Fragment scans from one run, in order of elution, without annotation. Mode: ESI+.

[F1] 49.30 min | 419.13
126.9575 48
148.9883 100
274.2612 22
274.9282 95
281.8907 13
282.9413 39
293.0887 63
300.8808 19
350.8363 45
358.8156 17

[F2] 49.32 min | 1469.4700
1264.5823 19
1390.8479 16
1392.1664 21
1409.8868 13
1421.2325 52
1431.0326 95
1436.0067 90
1443.8788 100
1445.7458 49
1453.6466 19

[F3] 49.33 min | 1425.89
626.7157 11
1014.3623 13
1093.1965 15
1242.0801 15
1349.7863 12
1356.6483 89
1364.3397 16
1389.0686 86
1395.4603 15
1398.1964 100

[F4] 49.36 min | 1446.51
1131.7209 20
1309.0159 8
1395.6838 10
1407.1016 32
1409.3268 100
1410.7875 13
1412.1732 11
1415.2463 39
1416.5657 50
1430.1188 9

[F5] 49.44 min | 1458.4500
1265.0787 21
1278.9595 10
1412.0997 8
1413.2687 16
1424.0804 67
1428.6683 44
1429.9614 100
1432.4438 28
1434.3987 65
1436.2529 12

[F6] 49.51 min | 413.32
170.9000 7
188.9550 10
216.9568 3
276.9033 2
296.8636 3
301.1431 100
302.2013 16
344.7698 14
352.7994 6
354.8245 5

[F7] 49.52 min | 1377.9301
965.7609 52
1136.0182 19
1210.4615 15
1214.7375 15
1216.7744 66
1275.5090 12
1280.5139 14
1345.1315 91
1352.0355 100
1368.7783 14

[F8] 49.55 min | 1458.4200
1138.0874 9
1335.1597 20
1350.5740 45
1384.1216 11
1411.6995 11
1417.6394 100
1426.5013 20
1429.1877 16
1429.9149 35
1440.4830 8

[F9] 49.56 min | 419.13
126.8967 44
148.9800 97
275.0019 100
281.8891 19
282.8687 42
293.0260 53
300.8108 17
302.8967 11
350.8651 40
351.9263 16

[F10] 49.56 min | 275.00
84.9638 22
90.9303 4
126.9884 48
149.0114 100
207.0517 3

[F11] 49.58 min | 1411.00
1293.9500 19
1331.8978 17
1348.4181 39
1349.5221 29
1367.9208 27
1375.8701 26
1377.4141 20
1382.0354 100
1386.3688 22
1393.8330 19

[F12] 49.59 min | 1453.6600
940.2755 12
1182.1366 12
1226.4443 13
1373.1987 12
1385.2327 20
1411.9666 23
1422.1108 15
1424.0245 96
1426.5155 100
1427.7726 28

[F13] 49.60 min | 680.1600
542.7035 10
544.7453 6
562.8183 7
564.5940 7
610.6513 10
612.8026 12
623.2170 4
661.4377 7
662.8804 19
663.5107 100

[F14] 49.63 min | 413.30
170.8807 7
189.0545 10
216.9746 3
218.9151 3
296.9164 3
301.1407 100
302.2216 13
344.8434 12
352.8230 4
354.9183 4

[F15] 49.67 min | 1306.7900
1177.4944 30
1208.2319 23
1247.7893 100
1260.5292 19
1268.5214 37
1271.7476 21
1273.6124 29
1286.7181 26
1287.6147 26
1290.8116 21

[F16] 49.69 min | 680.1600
542.7734 16
544.7972 10
552.7100 6
562.8062 7
564.7149 5
610.7579 15
612.8484 10
661.5508 9
662.8753 21
663.5176 100

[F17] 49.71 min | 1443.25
1277.7738 5
1346.9054 6
1372.7775 100
1374.2595 5
1412.0155 21
1415.6884 35
1417.7688 5
1419.0511 19
1419.9757 6
1424.2997 7

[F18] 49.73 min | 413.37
171.0010 9
189.0075 12
218.8747 4
276.8464 4
301.1336 100
302.1162 17
344.7686 13
352.8899 9
354.8713 5
395.3871 3

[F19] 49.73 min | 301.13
170.9806 97
171.9580 4
188.9128 100
190.0584 15

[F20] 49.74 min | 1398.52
816.7189 13
1253.6649 13
1307.2837 12
1322.6345 10
1329.0067 11
1353.0017 11
1364.5732 11
1369.0422 30
1372.5977 100
1375.1024 22

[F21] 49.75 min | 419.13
126.9170 36
148.9299 97
274.8076 100
282.7531 35
293.0205 48
300.8571 15
349.6935 15
350.7441 31
358.9175 12
360.8613 12

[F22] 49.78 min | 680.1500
542.7925 13
544.7487 6
562.7545 6
564.7449 6
610.6811 16
611.9481 7
612.7327 10
620.7548 5
661.4097 8
663.3124 100

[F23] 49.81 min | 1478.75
1388.2416 42
1407.3965 36
1408.0667 100
1418.3822 18
1438.1898 63
1443.8986 49
1445.1688 16
1449.5695 13
1452.5588 28
1453.2242 71

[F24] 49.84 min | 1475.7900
1038.1321 4
1195.6694 4
1231.3643 6
1361.5635 11
1412.9775 5
1416.3365 100
1438.4165 9
1443.1501 27
1445.4740 16
1446.9098 22

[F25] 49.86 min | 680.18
542.6986 9
544.7996 10
562.8364 5
610.7023 12
612.6445 12
620.6780 4
622.8127 5
661.2825 11
662.7338 14
663.3890 100

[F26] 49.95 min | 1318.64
1124.1733 39
1182.0760 43
1230.6633 40
1255.8384 57
1276.0662 49
1283.8005 51
1284.7413 66
1286.9124 100
1292.2314 53
1294.3348 41

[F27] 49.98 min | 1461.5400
974.7489 45
1009.3491 44
1206.2673 56
1374.0413 42
1382.6770 45
1394.1218 78
1432.5829 100
1433.9324 62
1437.0859 42
1440.9889 42

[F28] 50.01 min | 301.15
152.9406 2
170.9635 97
171.9638 2
188.8796 100
190.0298 12

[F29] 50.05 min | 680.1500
542.7545 11
544.7285 6
552.7578 5
562.6716 6
610.6402 10
612.6776 12
633.7427 5
661.2300 7
662.2560 6
663.3878 100

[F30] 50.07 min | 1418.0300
1314.6804 16
1325.6675 14
1350.3010 14
1371.0535 25
1378.5054 100
1381.1740 13
1386.8462 21
1388.6946 54
1394.4781 87
1399.9412 17

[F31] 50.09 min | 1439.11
1310.1233 15
1360.6665 13
1369.6775 13
1396.7970 54
1409.0243 81
1410.2148 68
1411.2643 100
1413.0570 14
1415.7516 42
1420.9592 23

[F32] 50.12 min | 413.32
170.8881 7
188.9441 9
216.8754 4
296.8997 4
301.1526 100
302.2177 15
344.8943 14
352.9124 6
354.8720 3
395.2605 4

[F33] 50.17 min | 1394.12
1294.3594 22
1309.9469 96
1316.8053 29
1329.1682 73
1343.5010 42
1350.8029 21
1358.2976 24
1363.3245 23
1368.5305 100
1377.4482 20

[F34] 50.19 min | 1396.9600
1238.1556 5
1328.2528 6
1330.0414 7
1352.7903 15
1353.8331 8
1365.8376 7
1369.1899 14
1372.0350 21
1373.6672 100
1375.2498 5

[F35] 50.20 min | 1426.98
1290.9442 37
1335.4274 100
1339.4308 47
1369.8740 48
1379.9019 65
1390.6304 41
1392.5535 92
1394.5223 28
1403.6566 32
1408.5884 37

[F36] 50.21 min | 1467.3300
1277.2253 68
1330.8843 39
1360.3474 61
1367.4451 42
1369.4575 41
1388.8433 39
1400.9674 56
1403.4139 100
1420.5046 78
1445.1012 31

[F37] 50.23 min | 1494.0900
888.4133 10
1166.0946 7
1251.9911 64
1276.4567 23
1316.9338 40
1415.3239 8
1444.8807 7
1464.1392 100
1467.1848 66
1474.6010 13

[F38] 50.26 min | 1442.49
1128.1348 8
1306.3405 8
1391.1870 39
1401.1976 19
1403.6132 100
1408.9368 7
1409.9952 11
1413.9691 99
1416.1390 35
1422.6205 23

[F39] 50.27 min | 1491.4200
1398.3411 21
1429.0710 32
1440.0156 47
1454.2238 47
1458.5038 72
1461.8591 21
1462.6237 93
1464.8566 22
1466.9166 100
1481.4124 16

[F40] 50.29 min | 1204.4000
999.4396 80
1022.3811 55
1029.5127 80
1040.2290 71
1068.4320 84
1125.2820 70
1133.9568 64
1136.1133 100
1139.5388 71
1167.4822 85

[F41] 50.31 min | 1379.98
1276.2131 14
1278.7012 10
1330.9098 93
1332.4363 12
1336.8152 13
1343.4092 33
1351.2606 27
1354.3955 40
1356.1826 13
1357.4850 100

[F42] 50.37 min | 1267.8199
1067.3638 47
1130.9874 43
1164.3105 46
1190.3159 46
1198.6864 39
1220.2382 34
1227.0117 100
1243.7046 66
1249.2639 60
1257.9689 40

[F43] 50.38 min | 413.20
170.9964 8
189.0292 11
216.9552 4
276.9645 3
296.8121 4
301.1548 100
302.1988 15
344.8883 14
352.8548 4
354.9154 4

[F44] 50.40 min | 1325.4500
1203.1243 27
1223.7996 36
1228.1381 83
1256.4355 38
1258.1396 28
1278.9344 29
1290.5835 35
1292.3809 29
1296.5157 100
1302.0342 46

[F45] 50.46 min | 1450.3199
1312.9521 17
1342.1801 29
1380.8550 13
1387.6006 16
1392.7039 79
1406.7850 12
1418.8068 84
1419.6119 100
1424.8317 23
1431.3853 42

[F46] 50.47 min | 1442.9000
842.3231 17
979.4015 34
1310.3063 28
1345.3113 48
1354.5737 13
1396.9896 52
1403.7404 100
1412.5902 77
1423.3802 18
1427.4427 13

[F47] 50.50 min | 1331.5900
1158.6183 100
1159.3787 57
1246.4031 76
1252.0414 40
1272.2310 75
1283.6465 37
1288.2913 37
1294.0076 44
1306.7483 38
1311.3224 44

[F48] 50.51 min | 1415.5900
1231.1521 8
1325.2195 8
1346.1688 6
1384.0618 10
1387.7369 15
1388.7550 24
1390.5502 100
1392.0702 8
1394.3849 21
1398.3501 10

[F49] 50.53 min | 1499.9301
814.7775 9
827.6597 9
1135.3203 9
1159.0100 19
1357.9465 16
1443.5016 10
1462.6708 35
1463.5812 35
1473.1925 100
1479.9474 23

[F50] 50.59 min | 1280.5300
1152.3958 22
1211.8925 21
1234.7443 34
1236.1581 22
1250.7234 37
1252.9465 27
1255.8878 100
1260.1914 29
1261.4618 28
1264.0911 63

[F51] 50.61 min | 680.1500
542.7032 13
544.7311 9
552.6992 6
562.7211 6
610.7071 12
612.8430 11
623.0153 6
661.5159 11
662.5969 11
663.3640 100

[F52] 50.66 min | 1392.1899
1030.5264 29
1323.3762 24
1324.3799 27
1349.0886 98
1352.9263 61
1355.7920 50
1360.4017 97
1364.3369 26
1366.9045 100
1374.8375 28

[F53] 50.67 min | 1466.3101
1374.2299 8
1396.1301 10
1407.5049 10
1413.7094 42
1418.1797 8
1439.0111 52
1440.0492 100
1446.5321 33
1447.4003 15
1451.6161 10

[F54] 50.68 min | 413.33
170.9621 7
189.0100 9
216.9588 5
218.9170 3
276.8862 4
301.1409 100
302.1317 16
344.8108 15
352.9422 4
354.8541 5

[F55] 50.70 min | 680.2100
542.7950 10
544.7396 7
562.8251 6
610.7227 12
611.6982 4
612.7644 5
620.7593 4
661.4032 7
662.8282 10
663.4726 100

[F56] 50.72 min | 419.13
126.9891 41
149.0222 84
274.1743 14
274.8517 100
282.8716 33
292.9990 57
300.7560 11
350.8125 28
351.8270 9
401.1046 11

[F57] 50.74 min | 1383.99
1052.4408 8
1246.4908 8
1268.3162 6
1298.1766 6
1315.4229 10
1349.9283 53
1358.2319 100
1359.9891 5
1364.7371 20
1365.5342 10

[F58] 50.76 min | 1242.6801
1027.2211 49
1107.2565 58
1121.8304 43
1173.8901 72
1175.0402 100
1177.1541 51
1184.4375 57
1214.5021 47
1216.1935 70
1226.3157 71

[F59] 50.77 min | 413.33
170.9189 6
188.9843 8
216.9241 3
296.9053 4
301.1326 100
302.2265 15
344.8225 14
352.8489 5
354.8496 4
395.0158 3

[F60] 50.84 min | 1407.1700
1156.7218 12
1260.5785 10
1269.3975 22
1332.9871 11
1335.1772 100
1343.5458 14
1363.1509 28
1367.6788 12
1383.1150 84
1390.9667 15

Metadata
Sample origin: Pelagomonas sp.
Instrument: LTQ XL
Preparation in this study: Total lipid extracts of phytoplankton cultures analysed by LC-MS on an LTQ XL in positive ion mode.
Run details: strain: CCMP1756; method: LTQ XL, positive mode; extract: total lipid extract; medium: iron-free medium
Title: Eukaryotic marine phytoplankton cultures total lipid extracts positive mode
